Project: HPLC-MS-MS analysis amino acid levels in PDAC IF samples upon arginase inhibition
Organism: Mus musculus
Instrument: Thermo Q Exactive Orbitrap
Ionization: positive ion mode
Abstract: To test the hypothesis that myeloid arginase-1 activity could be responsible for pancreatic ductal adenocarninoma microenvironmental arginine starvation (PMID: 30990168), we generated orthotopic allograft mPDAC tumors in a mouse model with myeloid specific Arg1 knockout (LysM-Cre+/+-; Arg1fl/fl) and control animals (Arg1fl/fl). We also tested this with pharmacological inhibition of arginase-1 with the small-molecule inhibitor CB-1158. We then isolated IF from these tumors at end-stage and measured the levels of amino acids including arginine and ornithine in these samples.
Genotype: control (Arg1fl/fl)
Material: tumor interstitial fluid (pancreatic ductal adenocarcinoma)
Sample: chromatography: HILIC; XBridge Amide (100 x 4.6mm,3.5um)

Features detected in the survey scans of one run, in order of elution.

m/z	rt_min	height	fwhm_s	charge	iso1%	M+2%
104.1444	8.50	8.1e4	16	-	-	-
103.0389	8.50	7.1e4	6	-	-	-
367.1490	8.52	7.8e5	11	1	17	-
118.1225	8.52	6.3e5	11	-	-	-
149.9927	8.52	4.4e5	9	-	-	-
134.0184	8.52	4.0e5	10	-	-	-
96.9217	8.52	2.4e5	20	-	-	-
80.9477	8.52	2.1e5	10	-	-	-
165.9661	8.52	1.7e5	13	-	-	-
160.1333	8.52	1.3e5	9	-	-	-
246.2058	8.52	1.2e5	16	-	-	-
82.9448	8.52	6.8e4	26	-	-	-
192.0143	8.55	4.3e5	9	-	-	-
163.0783	8.55	4.0e5	10	-	-	-
152.0219	8.55	4.0e5	11	-	-	-
432.1702	8.55	3.7e5	7	-	-	-
92.0591	8.55	3.3e5	11	-	-	-
176.0408	8.55	2.4e5	10	-	-	-
301.1016	8.55	2.0e5	7	-	-	-
207.9881	8.55	1.8e5	9	-	-	-
290.1339	8.55	1.7e5	9	-	-	-
60.0807	8.55	1.5e5	13	-	-	-
75.0569	8.55	1.1e5	23	-	-	-
76.0756	8.55	8.4e4	10	-	-	-
114.0549	8.55	8.0e4	23	-	-	-
132.0252	8.57	5.3e5	10	-	-	-
264.1427	8.57	4.8e5	10	-	-	-
132.7874	8.57	4.6e5	9	-	-	-
131.3716	8.57	4.6e5	9	-	-	-
190.1296	8.57	4.6e5	18	-	-	-
161.1544	8.57	3.8e5	11	-	-	-
416.1967	8.57	3.6e5	7	-	-	-
91.0519	8.57	3.1e5	14	-	-	-
230.0786	8.57	1.3e5	9	-	-	-
102.0914	8.57	1.0e5	26	-	-	-
85.0279	8.57	9.1e4	9	-	-	-
162.1688	8.59	2.1e5	11	-	-	-
255.0645	8.59	2.1e5	11	-	-	-
87.0785	8.59	2.1e5	9	-	-	-
190.1435	8.59	1.3e5	13	-	-	-
72.0552	8.62	2.6e5	10	-	-	-
64.5263	8.64	6.7e5	4	-	-	-
427.1340	8.64	4.9e5	7	-	-	-
249.1551	8.64	3.1e5	18	-	-	-
221.0180	8.64	2.1e5	10	-	-	-
132.0598	8.66	8.0e5	9	-	-	-
132.0952	8.66	6.1e5	13	-	-	-
78.0671	8.66	5.1e5	11	-	-	-
277.0833	8.66	2.8e5	10	-	-	-
384.1495	8.66	2.1e5	11	-	-	-
205.1183	8.66	9.2e4	7	-	-	-
107.0653	8.69	7.8e5	11	-	-	-
136.0631	8.69	7.5e5	6	-	-	-
258.0834	8.69	4.9e5	17	-	-	-
124.0724	8.69	4.6e5	14	-	-	-
98.9831	8.69	3.2e5	7	-	-	-
128.0819	8.69	2.7e5	6	-	-	-
60.0807	8.69	2.4e5	6	-	-	-
257.9967	8.69	2.4e5	17	-	-	-
231.1704	8.69	1.3e5	11	-	-	-
262.1284	8.71	4.6e5	10	-	-	-
361.2093	8.71	2.9e5	8	-	-	-
207.9978	8.71	2.5e5	6	-	-	-
394.1732	8.71	2.0e5	11	-	-	-
71.0719	8.71	1.9e5	10	-	-	-
64.6511	8.71	6.7e4	10	-	-	-
403.1950	8.74	3.4e5	10	-	-	-
260.0564	8.74	2.8e5	6	-	-	-
222.0584	8.74	2.6e5	9	-	-	-
192.0241	8.74	2.1e5	11	-	-	-
191.1024	8.74	2.1e5	13	-	-	-
64.7772	8.74	1.6e5	11	-	-	-
100.1120	8.74	8.6e4	49	-	-	-
153.0707	8.76	7.4e5	10	-	-	-
131.0339	8.76	4.6e5	11	-	-	-
198.1235	8.76	3.4e5	10	-	-	-
362.0831	8.76	3.2e5	13	-	-	-
470.2249	8.76	2.7e5	11	-	-	-
284.1061	8.76	2.4e5	11	-	-	-
172.0604	8.76	2.1e5	7	-	-	-
189.0869	8.76	2.0e5	10	-	-	-
108.0573	8.76	1.5e5	11	-	-	-
166.0263	8.76	1.4e5	8	-	-	-
89.0548	8.76	1.2e5	9	-	-	-
174.0626	8.76	1.2e5	10	-	-	-
207.1450	8.78	7.2e5	14	-	-	-
86.0964	8.78	6.2e5	9	-	-	-
146.0925	8.78	5.7e5	16	-	-	-
125.0710	8.78	2.9e5	36	-	-	-
71.0724	8.78	2.5e5	7	-	-	-
256.1911	8.78	1.6e5	14	-	-	-
332.0746	8.78	1.4e5	16	-	-	-
119.0585	8.78	1.3e5	13	-	-	-
101.0344	8.78	1.3e5	11	-	-	-
121.0810	8.78	1.3e5	33	-	-	-
131.0469	8.81	3.1e5	16	-	-	-
79.0430	8.83	8.2e5	13	-	-	-
336.0870	8.83	6.7e5	10	-	-	-
261.1445	8.83	6.5e5	7	-	-	-
117.0657	8.83	4.7e5	14	-	-	-
357.2123	8.83	3.6e5	9	-	-	-
495.1469	8.83	3.1e5	7	-	-	-
189.1231	8.83	2.1e5	13	-	-	-
176.1279	8.83	1.8e5	10	-	-	-
274.0690	8.83	1.6e5	7	-	-	-
412.1119	8.83	1.6e5	9	-	-	-
129.0657	8.86	7.2e5	14	-	-	-
293.1452	8.86	3.6e5	7	-	-	-
486.2195	8.86	2.4e5	10	-	-	-
385.1276	8.86	1.6e5	7	-	-	-
147.9101	8.86	1.4e5	8	-	-	-
214.2523	8.86	1.2e5	13	-	-	-
224.1252	8.86	1.1e5	11	-	-	-
110.0599	8.86	9.6e4	13	-	-	-
142.0860	8.86	9.1e4	19	-	-	-
77.0363	8.86	6.2e4	6	-	-	-
144.0656	8.88	8.3e5	11	-	-	-
147.0554	8.88	4.5e5	7	-	-	-
87.0440	8.88	4.3e5	10	-	-	-
60.0810	8.88	3.3e5	19	-	-	-
86.0599	8.88	3.0e5	11	-	-	-
147.0873	8.88	2.7e5	13	-	-	-
190.1183	8.88	2.4e5	10	-	-	-
369.2119	8.88	2.4e5	8	-	-	-
130.0322	8.88	2.1e5	11	-	-	-
175.0710	8.88	1.7e5	9	-	-	-
473.1184	8.88	1.6e5	8	-	-	-
130.0595	8.88	9.7e4	6	-	-	-
195.1224	8.88	8.7e4	29	-	-	-
88.0392	8.90	8.4e5	10	-	-	-
193.1544	8.90	7.4e5	7	-	-	-
213.1231	8.90	6.4e5	11	-	-	-
116.0341	8.90	5.5e5	13	-	-	-
205.1294	8.90	5.2e5	10	-	-	-
222.1442	8.90	4.1e5	7	-	-	-
453.0999	8.90	3.8e5	8	-	-	-
128.0706	8.90	3.6e5	51	-	-	-
173.0920	8.90	2.8e5	21	-	-	-
74.0235	8.90	2.7e5	14	-	-	-
217.0601	8.90	2.6e5	11	-	-	-
191.0400	8.90	2.4e5	8	-	-	-
106.0861	8.90	2.4e5	16	-	-	-
104.1106	8.90	1.4e5	20	-	-	-
127.0866	8.90	1.4e5	20	-	-	-
100.0756	8.90	1.3e5	24	-	-	-
92.0463	8.90	1.3e5	8	-	-	-
272.0170	8.90	1.3e5	10	-	-	-
371.1113	8.90	1.3e5	7	-	-	-
248.1694	8.90	1.3e5	8	-	-	-
406.1210	8.90	1.2e5	6	-	-	-
138.0548	8.90	1.2e5	6	-	-	-
262.2009	8.90	1.1e5	10	-	-	-
98.0582	8.90	1.1e5	10	-	-	-
199.0388	8.90	1.1e5	29	-	-	-
419.3145	8.90	9.2e4	24	-	-	-
136.0616	8.93	4.4e5	21	-	-	-
174.1486	8.93	4.3e5	13	-	-	-
469.0739	8.93	3.9e5	8	-	-	-
181.1094	8.93	3.8e5	11	-	-	-
88.0756	8.93	2.9e5	30	-	-	-
276.1912	8.93	2.8e5	10	-	-	-
156.0697	8.93	2.8e5	10	-	-	-
165.0790	8.93	2.4e5	6	-	-	-
327.1884	8.93	2.1e5	6	-	-	-
152.1410	8.93	1.8e5	8	-	-	-
157.0607	8.93	1.6e5	14	-	-	-
475.1077	8.93	1.5e5	6	-	-	-
115.0632	8.93	1.3e5	30	-	-	-
243.0987	8.93	1.2e5	14	-	-	-
118.0836	8.93	9.9e4	14	-	-	-
84.0573	8.93	5.6e4	11	-	-	-
229.1179	8.95	8.7e5	10	1	12	-
160.1252	8.95	6.1e5	9	-	-	-
157.0737	8.95	5.2e5	10	-	-	-
160.1234	8.95	3.3e5	10	-	-	-
298.0081	8.95	2.4e5	11	-	-	-
160.1446	8.95	2.2e5	9	-	-	-
418.1569	8.95	2.0e5	6	-	-	-
245.1139	8.95	1.9e5	31	-	-	-
99.0552	8.95	1.8e5	17	-	-	-
160.1163	8.95	1.7e5	13	-	-	-
160.1080	8.95	1.6e5	11	-	-	-
195.0028	8.95	1.5e5	8	-	-	-
380.1427	8.95	1.4e5	6	-	-	-
140.0016	8.95	1.3e5	27	-	-	-
246.2059	8.95	1.0e5	10	-	-	-
161.0918	8.95	9.7e4	7	-	-	-
60.0446	8.97	7.8e5	157	-	-	-
257.9324	8.97	3.8e5	10	-	-	-
391.1576	8.97	2.8e5	6	-	-	-
256.1868	8.97	2.8e5	23	-	-	-
205.1195	8.97	2.4e5	11	-	-	-
167.0909	8.97	2.3e5	7	-	-	-
356.2147	8.97	2.2e5	7	-	-	-
336.1883	8.97	2.0e5	7	-	-	-
193.9822	8.97	1.9e5	10	-	-	-
426.0314	8.97	1.9e5	7	-	-	-
345.1995	8.97	1.9e5	6	-	-	-
383.2135	8.97	1.7e5	6	-	-	-
157.0969	8.97	1.6e5	14	-	-	-
